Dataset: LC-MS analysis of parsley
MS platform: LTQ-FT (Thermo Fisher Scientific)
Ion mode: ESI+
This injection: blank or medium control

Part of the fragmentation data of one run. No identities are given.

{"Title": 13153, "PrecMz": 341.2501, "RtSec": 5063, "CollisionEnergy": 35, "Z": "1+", "ms2": {"325.2713": 999,"324.3369": 460,"307.2882": 83,"247.2972": 43,"248.2345": 36,"109.0361": 29,"123.1313": 23,"135.0200": 23,"121.0190": 22,"273.2362": 20}}

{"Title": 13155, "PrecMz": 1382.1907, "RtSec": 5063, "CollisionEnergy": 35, "ms2": {"1285.1582": 999,"1161.7974": 941,"1358.4866": 544,"1014.7892": 482,"898.6432": 359,"1321.9021": 353,"1130.6101": 336,"1099.8817": 269,"681.4691": 255,"1293.6050": 203,"1276.4720": 162,"897.4532": 145,"1106.1417": 136,"954.0696": 127,"1343.5677": 111,"1067.2729": 95,"1363.5823": 78}}

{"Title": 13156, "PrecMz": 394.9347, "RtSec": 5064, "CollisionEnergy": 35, "ms2": {"377.2711": 999,"348.3049": 783,"376.2960": 378,"349.3594": 265,"302.3101": 120,"335.2919": 75,"337.3830": 70,"340.8821": 68,"336.3391": 60,"289.1893": 55,"367.4469": 46,"321.3138": 46,"353.9057": 39,"255.1385": 37,"207.1686": 36,"232.2458": 35,"297.2966": 35,"213.1147": 34,"293.3330": 34,"303.2791": 31,"342.0228": 31,"359.3598": 30,"281.3076": 30,"307.1924": 29,"375.1086": 28,"282.3162": 27,"304.3030": 27,"275.1888": 27}}

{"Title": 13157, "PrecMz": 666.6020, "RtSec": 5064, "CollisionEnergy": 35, "ms2": {"648.3786": 999,"649.6884": 219,"642.7515": 183,"229.0697": 100,"581.3796": 93,"623.5276": 89,"631.1313": 87,"620.2834": 83,"437.3215": 82,"604.5126": 76,"387.3503": 74,"657.3734": 73,"313.0563": 65,"371.1717": 61,"401.2125": 56,"467.6566": 55,"613.5817": 51,"524.4764": 49,"368.1547": 48,"574.3141": 47,"632.5843": 47,"522.6208": 43,"565.7858": 42,"379.3452": 34,"282.9653": 34,"395.1913": 33,"509.5447": 33,"323.1344": 32}}

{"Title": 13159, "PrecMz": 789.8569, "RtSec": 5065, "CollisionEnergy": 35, "ms2": {"771.7585": 999,"789.8563": 507,"753.6982": 424,"744.4536": 369,"757.9060": 277,"449.1385": 226,"678.1547": 225,"770.9449": 215,"760.8679": 207,"482.1707": 198,"593.3709": 193,"521.3454": 180,"522.2931": 173,"441.2696": 163,"510.0663": 162,"435.4011": 157,"772.7105": 138,"745.6998": 136,"239.1626": 126,"497.5295": 124,"515.3453": 120,"743.4646": 113,"616.1907": 112,"659.5584": 110,"293.3248": 108,"361.2772": 105,"545.5370": 105,"705.7320": 103}}

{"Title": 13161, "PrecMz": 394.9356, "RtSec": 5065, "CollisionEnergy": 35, "ms2": {"377.3503": 999,"348.2640": 750,"349.2541": 166,"337.3861": 128,"302.3670": 72,"352.9907": 54,"307.3192": 52,"341.4143": 44,"373.0593": 38,"265.1591": 37,"301.3303": 37,"351.6659": 37,"335.2649": 37,"354.2708": 35,"293.1504": 33,"282.2731": 32,"333.0460": 32,"323.2661": 32,"171.1953": 31,"313.8896": 31,"213.2084": 29,"303.3441": 28,"367.1216": 27,"281.1966": 26,"364.4044": 26,"269.3391": 25,"283.3302": 25,"345.1837": 24}}

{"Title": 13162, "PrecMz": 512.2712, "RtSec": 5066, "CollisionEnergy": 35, "ms2": {"494.4445": 999,"493.3649": 340,"466.3513": 288,"495.5583": 285,"440.6866": 213,"428.7040": 168,"283.3070": 134,"471.0417": 133,"485.2040": 122,"476.2785": 115,"449.2382": 102,"379.9920": 98,"378.7416": 91,"498.0311": 88,"423.4286": 86,"265.2582": 83,"456.3937": 83,"219.1046": 80,"377.2475": 78,"241.2752": 77,"397.9388": 77,"491.3395": 73,"354.2093": 69,"313.3640": 68,"496.8853": 65,"393.4185": 64,"422.1297": 63,"308.2736": 61}}

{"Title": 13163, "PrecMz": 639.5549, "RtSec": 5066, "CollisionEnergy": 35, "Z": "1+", "ms2": {"622.5069": 999,"621.7224": 860,"389.4061": 757,"406.9344": 685,"387.1722": 538,"611.6475": 414,"623.4713": 345,"371.3126": 312,"369.3940": 294,"608.2022": 231,"372.4031": 227,"604.6107": 211,"390.4078": 169,"341.2452": 168,"468.3910": 155,"497.2366": 114,"595.4464": 111,"373.3491": 102,"407.9249": 101,"325.3117": 100,"430.7654": 94,"360.1102": 86,"631.0290": 84,"586.5500": 78,"466.3877": 76,"425.1813": 74,"392.3179": 71,"552.6428": 70}}

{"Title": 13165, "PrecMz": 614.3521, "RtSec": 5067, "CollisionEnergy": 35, "ms2": {"595.6237": 999,"567.6472": 757,"596.4322": 702,"597.2958": 334,"558.4052": 240,"381.1950": 201,"568.3951": 196,"604.7115": 191,"553.3808": 184,"554.6476": 164,"500.2775": 158,"551.4024": 154,"413.4038": 140,"283.1930": 133,"287.3295": 126,"298.1888": 114,"526.5640": 104,"336.3508": 104,"525.7980": 103,"397.7650": 99,"583.5106": 95,"366.8912": 94,"286.3009": 92,"425.3476": 89,"541.9119": 88,"402.2632": 87,"481.3093": 86,"493.2779": 86}}

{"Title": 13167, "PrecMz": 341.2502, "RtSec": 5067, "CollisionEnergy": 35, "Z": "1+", "ms2": {"323.3051": 999,"324.3211": 767,"135.0427": 80,"247.2481": 73,"217.1328": 65,"121.0792": 62,"231.2039": 49,"149.0960": 46,"305.2687": 42,"248.2737": 41,"203.2086": 37,"161.0865": 27,"173.0084": 27,"109.0753": 23,"157.0228": 22,"218.1546": 22,"245.1551": 21}}

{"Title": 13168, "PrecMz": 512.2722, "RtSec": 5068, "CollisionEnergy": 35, "ms2": {"494.3434": 999,"493.3554": 545,"466.2148": 394,"495.2186": 278,"496.9056": 197,"490.9610": 192,"469.4366": 184,"480.5312": 178,"463.7548": 147,"451.9411": 140,"393.4010": 128,"502.4695": 118,"498.4230": 113,"503.4958": 108,"500.4332": 107,"411.7747": 106,"329.2067": 97,"260.9490": 90,"378.2909": 89,"323.8941": 87,"467.2206": 87,"439.2266": 80,"390.7949": 76,"203.1407": 69,"326.2889": 69,"475.6829": 67,"275.2542": 65,"343.7134": 65}}

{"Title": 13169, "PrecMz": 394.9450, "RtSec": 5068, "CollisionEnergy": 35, "ms2": {"377.3380": 999,"348.2849": 625,"349.3143": 174,"385.4023": 102,"335.3100": 86,"386.3927": 77,"301.7220": 74,"341.4011": 67,"337.3307": 59,"283.2250": 44,"336.4008": 44,"120.9579": 38,"359.0874": 37,"241.1482": 36,"199.0447": 35,"266.9197": 34,"243.2277": 32,"123.0977": 30,"187.0165": 30,"319.2942": 30,"269.0463": 30,"353.0028": 29,"215.1991": 28,"367.2089": 28,"297.2957": 28,"311.2443": 28,"285.3255": 28,"239.1900": 26}}

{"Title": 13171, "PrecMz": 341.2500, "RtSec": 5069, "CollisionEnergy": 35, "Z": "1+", "ms2": {"323.3084": 999,"324.3000": 745,"247.2320": 78,"135.0656": 65,"217.1401": 64,"231.0831": 62,"121.0020": 57,"305.3610": 44,"248.2109": 44,"173.1055": 35,"109.0846": 34,"187.1403": 28,"157.1241": 24,"161.0685": 24,"203.1193": 23,"245.1865": 22,"218.2067": 21,"232.1024": 20}}

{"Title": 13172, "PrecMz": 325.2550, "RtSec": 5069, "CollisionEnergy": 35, "ms2": {"269.1862": 999,"307.2426": 519,"268.2729": 349,"247.2365": 172,"184.8754": 56,"213.2001": 51,"171.1375": 46,"157.0511": 45,"249.2419": 37,"143.1235": 36,"278.9092": 33,"130.9554": 32,"109.1033": 31,"95.1273": 29,"135.0895": 27,"167.0150": 27,"183.0455": 26,"211.1909": 26,"267.3045": 25,"297.2385": 24,"169.0958": 23,"199.1556": 23,"117.0700": 21,"121.1060": 21,"137.0721": 21,"177.0587": 20}}

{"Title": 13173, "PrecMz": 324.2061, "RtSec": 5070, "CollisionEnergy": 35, "ms2": {"268.1684": 999,"212.0819": 31}}

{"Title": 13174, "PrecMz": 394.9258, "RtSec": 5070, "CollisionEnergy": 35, "ms2": {"377.3912": 999,"348.3082": 930,"376.4072": 509,"349.3221": 280,"341.3815": 193,"302.2480": 126,"255.2416": 91,"352.0217": 91,"353.2458": 90,"358.1665": 89,"297.1290": 88,"307.2313": 82,"359.1940": 73,"323.1775": 70,"337.1113": 68,"365.1436": 61,"279.2758": 59,"219.1727": 57,"385.4029": 56,"303.1614": 49,"301.2114": 49,"197.0341": 47,"375.2502": 47,"335.3272": 46,"282.3501": 46,"350.8919": 42,"363.1565": 42,"354.0593": 38}}

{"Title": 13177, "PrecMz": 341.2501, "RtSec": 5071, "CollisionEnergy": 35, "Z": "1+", "ms2": {"323.3272": 999,"324.2961": 799,"231.1052": 93,"247.2249": 83,"135.1427": 76,"217.0882": 64,"121.0123": 52,"149.0236": 40,"161.0764": 34,"173.1612": 33,"305.2702": 32,"245.2047": 31,"218.0618": 30,"123.0421": 29,"107.0769": 25,"109.0611": 23,"296.3595": 23,"203.1654": 22,"306.3757": 21,"143.0293": 21}}

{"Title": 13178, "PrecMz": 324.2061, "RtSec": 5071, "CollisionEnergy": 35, "ms2": {"268.1515": 999,"212.0652": 35,"306.2673": 23}}

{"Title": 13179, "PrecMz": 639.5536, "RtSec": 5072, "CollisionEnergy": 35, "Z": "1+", "ms2": {"621.5876": 999,"406.7200": 380,"389.3909": 335,"620.9556": 292,"371.3387": 225,"611.7285": 188,"622.5985": 122,"593.2125": 111,"630.9297": 95,"579.4258": 85,"603.4935": 62,"581.5158": 59,"219.0127": 51,"205.0865": 46,"578.3044": 45,"345.2524": 44,"331.3058": 44,"309.2601": 44,"453.1058": 42,"387.2618": 42,"407.4536": 40,"507.0980": 40,"230.9152": 38,"549.3547": 38,"185.0929": 37,"425.4791": 37,"375.2825": 36,"567.2936": 34}}

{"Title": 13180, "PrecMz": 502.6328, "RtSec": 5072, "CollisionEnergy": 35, "ms2": {"484.3528": 999,"485.3874": 873,"467.3651": 254,"291.3041": 217,"443.3616": 195,"500.8495": 131,"466.4032": 130,"471.4043": 129,"458.6613": 103,"430.3251": 99,"439.3636": 96,"456.2893": 79,"428.2956": 69,"377.3513": 68,"457.0699": 67,"452.3065": 62,"399.4600": 59,"309.3438": 58,"167.1566": 56,"392.2175": 55,"388.8901": 52,"493.8996": 49,"398.3965": 49,"372.1517": 45,"337.0068": 41,"339.9449": 39,"386.4452": 38,"494.9662": 37}}

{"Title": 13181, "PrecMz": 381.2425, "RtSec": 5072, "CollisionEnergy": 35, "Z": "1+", "ms2": {"363.2957": 999,"364.3058": 442,"365.3741": 38,"336.2099": 27,"372.9313": 24}}

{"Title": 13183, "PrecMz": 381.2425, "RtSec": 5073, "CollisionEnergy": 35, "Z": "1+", "ms2": {"363.2375": 999,"372.3313": 22}}

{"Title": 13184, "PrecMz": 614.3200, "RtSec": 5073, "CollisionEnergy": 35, "ms2": {"596.3013": 999,"595.5090": 888,"590.4615": 259,"605.3804": 233,"581.9378": 226,"560.7903": 217,"415.2657": 216,"536.7724": 202,"567.8021": 199,"521.1253": 195,"333.2289": 190,"467.6514": 160,"597.2529": 156,"356.8729": 148,"373.2379": 140,"569.5383": 140,"362.3383": 135,"572.9195": 130,"463.4393": 130,"347.2822": 130,"586.7419": 128,"330.9783": 115,"421.3206": 115,"554.8085": 111,"552.8857": 109,"381.3083": 107,"568.5579": 101,"314.9719": 93}}

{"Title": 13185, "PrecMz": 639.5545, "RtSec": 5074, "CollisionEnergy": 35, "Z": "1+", "ms2": {"621.4840": 999,"389.4382": 243,"406.8248": 210,"620.8655": 142,"622.4572": 140,"611.6105": 105,"371.3418": 102,"387.3772": 97,"313.0135": 63,"607.6603": 53,"388.4602": 51,"369.0807": 46,"249.1533": 46,"373.2392": 45,"616.2846": 42,"620.0340": 40,"579.5819": 39,"578.5421": 38,"404.7659": 36,"385.3920": 34,"603.9026": 33,"603.1882": 31,"593.5308": 31,"453.1699": 30,"596.5838": 30,"339.2336": 30,"337.3597": 26,"598.1938": 25}}

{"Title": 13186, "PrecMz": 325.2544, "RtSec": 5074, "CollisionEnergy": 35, "ms2": {"269.1795": 999,"307.3329": 571,"268.1117": 436,"247.2476": 153,"157.0983": 65,"171.0953": 59,"279.3171": 48,"142.9383": 41,"283.1533": 40,"289.2015": 39,"185.0500": 33,"195.0198": 31,"109.0125": 30,"135.0261": 30,"121.0929": 29,"145.1688": 28,"130.9651": 27,"197.2019": 27,"265.0984": 26,"306.2460": 25,"183.1945": 25,"169.1373": 25,"281.3525": 23,"229.1752": 22,"283.8184": 22,"316.3734": 22,"149.1703": 21,"94.9328": 21}}

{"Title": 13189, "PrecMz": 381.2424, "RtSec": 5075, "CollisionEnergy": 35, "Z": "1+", "ms2": {"363.3646": 999,"362.3713": 53,"371.7484": 44,"345.4227": 21}}

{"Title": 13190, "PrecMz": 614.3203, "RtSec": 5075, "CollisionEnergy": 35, "ms2": {"596.1078": 999,"567.6205": 324,"568.5191": 284,"595.2854": 208,"597.5511": 199,"550.3565": 170,"314.2096": 144,"509.5285": 134,"571.0619": 126,"596.9363": 123,"578.2353": 118,"235.0970": 102,"521.6825": 102,"415.1882": 91,"327.2157": 90,"555.6121": 83,"423.2881": 81,"457.5037": 80,"573.2330": 75,"496.1846": 73,"582.1873": 72,"527.4636": 72,"612.0855": 71,"320.9540": 69,"421.3495": 65,"605.7667": 63,"519.5480": 60,"515.4347": 60}}

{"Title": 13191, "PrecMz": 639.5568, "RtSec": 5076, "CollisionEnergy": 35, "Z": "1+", "ms2": {"621.2957": 999,"389.4139": 399,"406.9035": 306,"622.4594": 198,"387.2795": 183,"611.6821": 114,"369.3569": 82,"603.7521": 79,"593.5070": 61,"411.1885": 50,"373.3701": 49,"303.3098": 49,"425.1871": 47,"595.1627": 46,"313.1710": 46,"221.1060": 45,"271.2977": 45,"249.2020": 42,"223.2648": 42,"283.2404": 39,"551.3146": 37,"579.3985": 36,"372.3705": 36,"237.2630": 34,"247.1847": 34,"602.6790": 33,"580.6429": 33,"388.3225": 32}}

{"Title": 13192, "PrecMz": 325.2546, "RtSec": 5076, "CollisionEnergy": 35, "ms2": {"269.1674": 999,"307.3147": 625,"268.2585": 310,"247.2108": 141,"157.0564": 54,"213.1653": 51,"279.2638": 49,"135.1407": 45,"109.0632": 41,"121.0104": 40,"185.0579": 39,"171.0883": 36,"143.0376": 33,"123.1303": 31,"283.2681": 30,"297.2037": 30,"116.9834": 30,"183.0792": 30,"209.1563": 30,"267.1825": 29,"95.0422": 25,"130.9675": 23,"128.9615": 22,"149.1665": 22,"281.0110": 22,"158.9872": 21,"173.1002": 20}}

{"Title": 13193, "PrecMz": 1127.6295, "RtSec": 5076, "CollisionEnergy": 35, "ms2": {"1032.0543": 999,"844.8196": 561,"1093.7446": 543,"1082.9575": 529,"846.0537": 435,"847.3312": 399,"735.5228": 326,"1109.7357": 313,"918.6542": 295,"1053.8843": 255,"666.7482": 197,"848.7689": 184,"1049.8202": 135,"816.0769": 129,"1039.1686": 98,"1074.6831": 82,"1085.6641": 82,"699.7769": 82}}
